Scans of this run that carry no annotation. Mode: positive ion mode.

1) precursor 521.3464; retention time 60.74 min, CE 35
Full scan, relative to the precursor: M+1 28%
485.4265; 100
430.9473; 38
503.1481; 35
511.7492; 31
491.8146; 16
461.3020; 14
463.0765; 10
491.0126; 9
404.8265; 9
442.1082; 9
358.3315; 9
449.4088; 8
504.4208; 7
350.0426; 7
230.2664; 5

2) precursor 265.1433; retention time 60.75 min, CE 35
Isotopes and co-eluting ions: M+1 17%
247.0788; 100
229.0831; 45
181.1006; 31
163.0568; 15
205.0748; 15
219.1131; 13
187.0176; 13
235.2523; 7
209.1374; 6
200.9452; 5
221.2768; 4
203.1907; 4
144.9538; 3
174.8965; 3
124.9802; 3
167.1165; 2
237.0377; 2

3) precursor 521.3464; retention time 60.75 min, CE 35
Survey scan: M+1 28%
486.2545; 100
504.3444; 88
368.2032; 58
384.3474; 56
434.4073; 52
478.3524; 47
395.2067; 44
403.1700; 42
281.2803; 39
505.2379; 38
328.2693; 31
334.1600; 31
265.0735; 26
426.1143; 23
219.0826; 18
332.2346; 17
153.1807; 17
322.7659; 11

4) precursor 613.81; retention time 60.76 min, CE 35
595.6446; 100
528.3896; 93
491.3347; 54
523.6581; 47
367.2336; 47
495.5267; 41
361.0696; 37
508.3458; 34
346.1259; 33
409.6713; 28
583.6682; 28
486.3358; 28
354.1459; 27
578.4318; 27
469.2899; 25
596.6522; 24
541.5053; 23
475.2206; 20

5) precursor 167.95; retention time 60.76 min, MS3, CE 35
109.9477; 100
125.9795; 96
149.9776; 70
137.9660; 48
127.0867; 14
95.6805; 5
100.0151; 3
108.1765; 2

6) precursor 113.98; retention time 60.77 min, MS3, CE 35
95.8324; 100

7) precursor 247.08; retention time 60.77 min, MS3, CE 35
229.0799; 100
187.1598; 53
201.1002; 22
177.1096; 11
205.2027; 10
218.9654; 9
161.1173; 9
211.0858; 8
137.0468; 5
159.0795; 5
190.9575; 4
143.0244; 3
163.4058; 2
135.1691; 2
189.2193; 2

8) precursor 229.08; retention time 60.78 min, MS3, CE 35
201.0674; 100
187.0284; 13
172.9649; 13
135.5288; 6
211.3643; 3
161.2599; 3

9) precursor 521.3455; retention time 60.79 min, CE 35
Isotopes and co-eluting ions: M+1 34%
485.0839; 100
503.2673; 75
512.4548; 61
485.8660; 48
423.3203; 29
504.4650; 26
357.2128; 21
460.2534; 20
414.2258; 17
486.5562; 17
434.4171; 15
354.9034; 15
455.1299; 11
309.2503; 11
363.0752; 10
475.3068; 9
389.3175; 8
419.2383; 8

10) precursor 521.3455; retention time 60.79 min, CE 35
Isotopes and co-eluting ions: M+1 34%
504.2713; 100
486.1717; 90
502.2872; 58
342.3961; 23
406.3722; 21
350.3837; 18
368.0613; 16
462.2752; 15
344.2428; 13
431.8457; 9
438.3539; 9
414.2561; 9
361.0982; 9
306.2806; 9
487.0539; 8
411.3541; 7
301.0638; 7
479.3766; 7

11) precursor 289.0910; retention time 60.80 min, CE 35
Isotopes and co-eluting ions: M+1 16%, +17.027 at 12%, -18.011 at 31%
271.0701; 100
127.0316; 62
280.1511; 45
253.0449; 22
223.0219; 18
200.2029; 7
211.1046; 7
244.9449; 7
199.1098; 7
169.1337; 7
260.1029; 6
259.0568; 6
240.8886; 6
234.8724; 5
233.1949; 5
175.1307; 4
192.9217; 4
217.0132; 4

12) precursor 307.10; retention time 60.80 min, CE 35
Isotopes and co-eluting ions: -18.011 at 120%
289.1604; 100
144.9588; 28
261.0608; 26
270.9012; 12
242.8924; 9
225.1901; 7
210.9880; 6
290.1127; 5
163.0233; 5
279.1487; 4
286.1195; 3
187.0497; 3
176.9267; 3
161.0534; 3
229.0618; 3
263.3042; 3
173.0107; 3
157.1905; 3

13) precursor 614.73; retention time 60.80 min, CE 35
571.3001; 100
597.6143; 74
443.3605; 66
543.5709; 43
434.9930; 41
540.3584; 40
513.4305; 34
396.2042; 33
505.9689; 30
596.4609; 30
436.3419; 29
350.0922; 28
432.9929; 26
570.3138; 26
373.2636; 18
445.4763; 18
505.3267; 17
549.7847; 16

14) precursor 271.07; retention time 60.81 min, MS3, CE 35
235.0079; 100
197.0501; 29
252.9155; 29
165.0929; 28
225.1137; 24
144.9888; 18
139.2184; 10
177.1656; 6

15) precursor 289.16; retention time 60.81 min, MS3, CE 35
271.1785; 100
144.8315; 65
261.0654; 64
122.9541; 49
229.2873; 44
253.3373; 40
96.9304; 19
200.9636; 16

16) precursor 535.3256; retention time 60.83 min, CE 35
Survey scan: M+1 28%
517.1913; 100
499.3083; 74
470.9278; 31
367.3748; 15
469.7562; 13
488.8757; 13
200.9901; 12
475.1855; 11
355.3213; 9
422.3198; 9
481.1267; 8
435.3647; 7
223.2746; 6
477.3925; 4

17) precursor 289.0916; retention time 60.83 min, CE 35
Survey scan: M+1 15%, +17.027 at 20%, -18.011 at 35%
271.0492; 100
253.0579; 36
126.9917; 36
243.1047; 19
280.1527; 10
200.0692; 8
168.9101; 7
184.9459; 7
163.1536; 7
211.0496; 6
223.1118; 5
259.3140; 5
261.2979; 5
225.1970; 5
247.2986; 4
137.0282; 4
175.1851; 4
234.9144; 3

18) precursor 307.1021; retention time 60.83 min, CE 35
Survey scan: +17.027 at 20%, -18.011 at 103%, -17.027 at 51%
289.0683; 100
144.9906; 25
246.9515; 16
271.0312; 15
259.0112; 13
261.1109; 11
265.2109; 10
276.7426; 9
225.9331; 9
117.0016; 8
182.8837; 7
243.1221; 6
253.1583; 6
180.2231; 6
164.9094; 5
238.9308; 4
240.9157; 4

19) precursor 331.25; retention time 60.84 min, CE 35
313.1526; 100
295.2562; 44
321.9272; 10
227.1480; 7
277.0154; 6
128.9087; 5
303.2706; 3
236.0239; 3
114.9651; 3
241.1287; 3
122.8642; 3
228.9245; 2
219.1094; 2

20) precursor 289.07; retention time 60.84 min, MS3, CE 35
271.1343; 100
223.3573; 94
261.0870; 76
189.6925; 74
225.4031; 66
178.8955; 56
233.2428; 54
193.0461; 54
205.0469; 46

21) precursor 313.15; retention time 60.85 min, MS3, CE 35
295.3084; 100
277.1614; 28
284.8475; 11
271.4387; 7
114.7870; 6
209.2747; 6
226.9705; 3
241.0134; 2

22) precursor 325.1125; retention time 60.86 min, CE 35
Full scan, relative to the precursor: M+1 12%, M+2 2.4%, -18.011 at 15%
288.8649; 100
269.1642; 40
268.2162; 38
307.1315; 24
271.0022; 24
162.9329; 19
259.0825; 10
253.0640; 8
144.8732; 7
241.0912; 4
246.9523; 4
269.8323; 3
209.1358; 3
207.1444; 3
127.0609; 2
213.0631; 2
265.0926; 2

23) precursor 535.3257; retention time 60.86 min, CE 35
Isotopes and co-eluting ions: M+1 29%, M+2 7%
499.2391; 100
517.2060; 52
350.9507; 32
518.1264; 16
355.1658; 14
516.4922; 13
442.7756; 7
343.1995; 5
419.2759; 5
489.2435; 4

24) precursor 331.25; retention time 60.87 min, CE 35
313.2014; 100
295.1711; 36
277.2639; 12
226.9831; 5
241.0520; 5
316.0672; 2

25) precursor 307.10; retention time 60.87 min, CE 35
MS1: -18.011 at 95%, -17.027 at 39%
289.2075; 100
144.9915; 32
261.1702; 31
270.7192; 24
180.1112; 21
200.0812; 16
125.0151; 16
265.2506; 15
228.8609; 12
262.9965; 10
112.9120; 9
252.9847; 7
290.0178; 7
241.0942; 6
242.9283; 6
139.0650; 5
98.8697; 5
116.8870; 5

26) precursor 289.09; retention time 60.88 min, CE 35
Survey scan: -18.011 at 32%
271.1971; 100
126.9238; 44
252.9796; 33
243.1254; 18
223.0435; 17
280.2147; 10
211.0691; 9
260.7693; 8
234.9507; 6
147.1074; 6
151.1176; 6
233.1331; 6
279.1266; 5
173.1498; 5
241.1414; 5
165.1058; 4
200.0619; 4
191.1664; 4

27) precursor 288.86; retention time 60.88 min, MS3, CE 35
271.1116; 100
229.0006; 80
210.7856; 60
242.5550; 44
253.0392; 43
144.8908; 38
261.1079; 36
199.1563; 25
243.2088; 20
181.0877; 20
108.9747; 20
159.2633; 11
212.8852; 9

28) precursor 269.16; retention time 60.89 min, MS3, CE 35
213.0789; 100
211.9845; 17
253.1398; 16
184.1902; 5
92.0790; 4
132.2391; 3
248.6114; 3

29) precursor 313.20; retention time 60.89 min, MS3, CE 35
295.1911; 100
277.3740; 56
226.8918; 31
225.2213; 15
184.9927; 7
226.2196; 5
259.3471; 5
183.1486; 5
171.0001; 4
118.9447; 3
211.1060; 3
191.2373; 3
285.6115; 3
239.1298; 2

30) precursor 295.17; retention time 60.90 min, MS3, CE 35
277.2992; 100
241.2655; 22
189.1767; 13
122.9502; 13
184.9821; 10
198.9767; 6
183.1185; 6
108.9588; 4

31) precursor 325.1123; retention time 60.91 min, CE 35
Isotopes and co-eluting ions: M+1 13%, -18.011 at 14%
288.9667; 100
268.1493; 56
269.0988; 55
307.1906; 30
270.9940; 27
288.3325; 18
213.0648; 6
126.9480; 5
253.0163; 5
144.8449; 5
229.0942; 5
217.0075; 4
279.0805; 3
243.0344; 2
224.9618; 2
210.9740; 2
251.2955; 2

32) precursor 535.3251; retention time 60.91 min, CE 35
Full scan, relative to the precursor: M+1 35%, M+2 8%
517.3565; 100
491.7919; 36
516.7258; 36
499.2099; 25
445.2446; 22
470.9748; 19
489.2970; 16
463.3806; 13
373.2829; 12
415.2715; 12
502.9767; 12
503.6592; 12
481.5464; 11
449.2388; 9
289.2856; 9
237.0855; 8
222.9253; 8
235.0307; 7

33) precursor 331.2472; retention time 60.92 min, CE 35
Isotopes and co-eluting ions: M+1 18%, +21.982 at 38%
313.0898; 100
295.2188; 34
277.1977; 15
259.1364; 3
198.8511; 2
207.1941; 2

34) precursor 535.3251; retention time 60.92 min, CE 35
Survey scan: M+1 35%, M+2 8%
518.4376; 100
445.3018; 43
500.4252; 26
453.6565; 23
374.3791; 16
210.1650; 16
482.1940; 15
519.2853; 14
369.0466; 13
356.1863; 10
409.0849; 9
474.9949; 9
372.2233; 7
416.3170; 7
313.9132; 7
250.1571; 7
373.2729; 6
492.3997; 5

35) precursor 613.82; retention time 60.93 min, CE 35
159.9093; 100
596.8356; 99
433.4591; 94
595.2655; 59
586.5535; 56
411.3973; 43
419.4612; 35
594.0220; 25
577.2842; 25
445.3873; 20
400.3995; 17
479.3352; 16
438.3091; 16
525.3343; 12
558.4276; 11

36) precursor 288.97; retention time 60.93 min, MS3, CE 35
271.2077; 100
129.4253; 58
133.0574; 56
155.2371; 46
232.9355; 46
243.1698; 41
185.0412; 31
222.9177; 18
225.4822; 15

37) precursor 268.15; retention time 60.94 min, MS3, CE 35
212.1644; 100
252.1100; 2

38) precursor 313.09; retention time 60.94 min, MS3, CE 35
295.2095; 100
277.3053; 34
285.3102; 17
185.4388; 7
109.1895; 6
253.4142; 5
169.1523; 5
225.1464; 4
227.4481; 4
208.9721; 4
259.3427; 4
239.2876; 4
215.2324; 3
298.4138; 3
189.0386; 2
249.1831; 2

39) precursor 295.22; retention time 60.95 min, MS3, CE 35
277.2216; 100
189.1537; 9
259.2060; 6
251.5117; 4
209.1568; 3
207.2081; 3
253.3473; 3
173.1858; 3
241.0850; 2
186.7631; 2
149.3214; 2

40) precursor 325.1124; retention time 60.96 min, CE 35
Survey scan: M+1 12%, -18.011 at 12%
288.8492; 100
269.2121; 59
268.2387; 47
270.9042; 23
307.0047; 23
259.1060; 10
253.0616; 9
281.1804; 7
126.9855; 6
162.9478; 5
172.9638; 4
199.1065; 4
267.2881; 3
217.0162; 3
177.9099; 2
247.0466; 2
213.1869; 2
212.0964; 2

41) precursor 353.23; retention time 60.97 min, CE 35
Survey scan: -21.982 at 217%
335.2474; 100
265.2304; 38
295.3659; 26
209.0788; 24
227.0053; 18
134.9257; 14
166.8900; 11
289.0091; 11
263.0063; 9
317.2312; 8
311.0429; 8
319.3142; 8
333.6631; 6
188.7933; 6
311.9283; 6
332.0529; 6
228.1663; 5
315.1724; 5

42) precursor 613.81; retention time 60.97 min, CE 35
389.1871; 100
477.4669; 82
569.6824; 61
451.2426; 52
595.9726; 46
525.1105; 33
437.3845; 26
523.8358; 25
535.6121; 25
468.4215; 19
537.1636; 19
438.4017; 16

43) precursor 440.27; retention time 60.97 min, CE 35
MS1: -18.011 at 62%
422.3097; 100
409.6820; 82
318.0513; 57
285.3355; 47
393.9984; 46
381.4417; 42
398.9900; 35
423.2450; 33
326.7563; 24
189.1139; 23
431.2825; 21
258.2069; 18
181.1491; 15
309.1591; 13
348.1745; 12

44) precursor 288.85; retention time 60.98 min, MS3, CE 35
271.1907; 100
172.9544; 71
253.4910; 38
123.0756; 36
211.1932; 15

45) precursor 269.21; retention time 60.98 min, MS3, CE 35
213.1691; 100
212.1098; 26
253.0564; 4

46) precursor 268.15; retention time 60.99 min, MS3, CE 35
212.1325; 100
252.0546; 9

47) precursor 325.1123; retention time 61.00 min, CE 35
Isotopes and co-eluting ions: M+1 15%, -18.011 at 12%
269.2816; 100
308.2399; 69
290.0092; 54
270.2240; 47
236.1924; 10
265.2175; 10
284.9562; 9
217.8442; 8
289.2536; 8
283.8657; 7
213.0449; 7
272.0178; 6
282.1638; 6
317.0807; 6
233.1995; 6
145.9290; 5
297.7714; 5
145.0853; 4

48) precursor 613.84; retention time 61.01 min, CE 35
595.2091; 100
399.1490; 31
596.1452; 29
279.1346; 21
568.2199; 20
550.6269; 19
509.2565; 18
548.1403; 18
350.9731; 17
461.0612; 13
415.4056; 13
217.2674; 12
454.8951; 11
553.6207; 10
435.2123; 9
439.5157; 9
367.3340; 8
411.2241; 8

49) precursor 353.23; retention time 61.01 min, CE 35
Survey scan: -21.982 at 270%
335.0869; 100
265.2390; 70
209.0589; 43
272.7077; 37
188.2237; 30
171.0872; 20
291.2893; 17
335.9702; 17
237.0700; 15
149.1476; 14
213.0166; 14
295.3504; 13
175.1091; 12
226.2547; 11
245.0376; 11
264.0242; 10
307.8959; 5
271.1181; 4

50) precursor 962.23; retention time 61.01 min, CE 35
510.1913; 100
329.3036; 37
748.4108; 30
801.7310; 26
834.8906; 25
809.7635; 24
620.3655; 18
683.0779; 17
765.9798; 16
630.1067; 14
560.9788; 13

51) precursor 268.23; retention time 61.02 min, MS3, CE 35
212.1096; 100
252.0758; 6

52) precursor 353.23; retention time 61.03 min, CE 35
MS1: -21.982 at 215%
335.2668; 100
265.1009; 44
209.1017; 19
293.3044; 14
263.2321; 13
336.2006; 12
317.2589; 10
321.1812; 10
272.0501; 9
312.0273; 8
291.1794; 8
197.2136; 7
307.1022; 7
225.1577; 7
194.1252; 6
326.2805; 5
344.0755; 5
258.1423; 4

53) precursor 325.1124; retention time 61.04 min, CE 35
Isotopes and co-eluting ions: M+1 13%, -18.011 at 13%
269.1395; 100
308.1892; 53
289.6950; 48
270.2220; 27
309.1830; 16
214.9201; 12
268.2619; 12
212.0560; 10
285.0247; 7
266.0601; 6
276.1157; 6
272.1210; 6
146.0266; 5
127.9936; 5
162.8131; 4
144.9115; 4
233.0947; 3
302.9857; 3

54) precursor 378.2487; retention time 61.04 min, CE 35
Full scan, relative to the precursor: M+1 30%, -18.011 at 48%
360.1262; 100
343.3653; 92
361.2126; 87
329.2166; 45
342.7319; 43
207.2221; 21
236.1781; 19
165.0220; 19
125.1143; 17
348.1772; 16
130.8288; 15
123.1302; 15
150.8527; 14
144.8470; 14
369.3917; 13
138.8489; 11
294.7865; 10
289.9743; 10

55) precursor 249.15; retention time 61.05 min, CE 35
231.0689; 100
173.0595; 12
203.0377; 7
188.9678; 6
146.9350; 6
174.9010; 4
119.0389; 4

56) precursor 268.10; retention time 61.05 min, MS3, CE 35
212.0556; 100
252.0708; 9

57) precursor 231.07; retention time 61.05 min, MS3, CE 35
213.2168; 100
203.2121; 99
184.9854; 98
189.0986; 68
147.1661; 62
175.1272; 35
161.0156; 31
94.9111; 19
134.9356; 18
136.5210; 13
106.6623; 13
173.1641; 13
187.0619; 12
137.1725; 8
149.1233; 6
119.0707; 5
132.9050; 4
145.1743; 4

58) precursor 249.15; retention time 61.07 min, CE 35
231.0640; 100
172.9086; 18
203.0839; 8
146.8572; 4
119.0219; 3
200.1124; 3
114.8769; 3
191.0863; 2
174.9717; 2

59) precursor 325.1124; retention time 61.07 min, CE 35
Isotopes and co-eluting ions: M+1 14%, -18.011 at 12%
269.1834; 100
308.2242; 84
289.8738; 53
270.2614; 20
222.2663; 17
236.0147; 14
214.9538; 12
272.0197; 11
268.2699; 10
259.9199; 9
317.3342; 7
233.2000; 7
224.0684; 7
248.3083; 6
201.9099; 5
266.0037; 5
309.3270; 5
182.1034; 5

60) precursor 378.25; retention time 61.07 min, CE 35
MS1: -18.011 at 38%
360.3081; 100
289.1337; 43
149.0917; 28
277.0920; 24
350.3424; 24
215.1075; 20
130.9147; 19
369.1385; 18
150.0642; 17
343.1746; 17
125.0081; 15
185.1344; 14
201.1434; 13
175.9682; 13
258.1628; 12
162.9915; 11
333.9991; 11
204.9339; 11

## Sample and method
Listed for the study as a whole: food metagenome, blank sample
Instrument: LTQ-FT (Thermo Fisher Scientific)
Sample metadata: organism: food metagenome; food: Honey
Dataset: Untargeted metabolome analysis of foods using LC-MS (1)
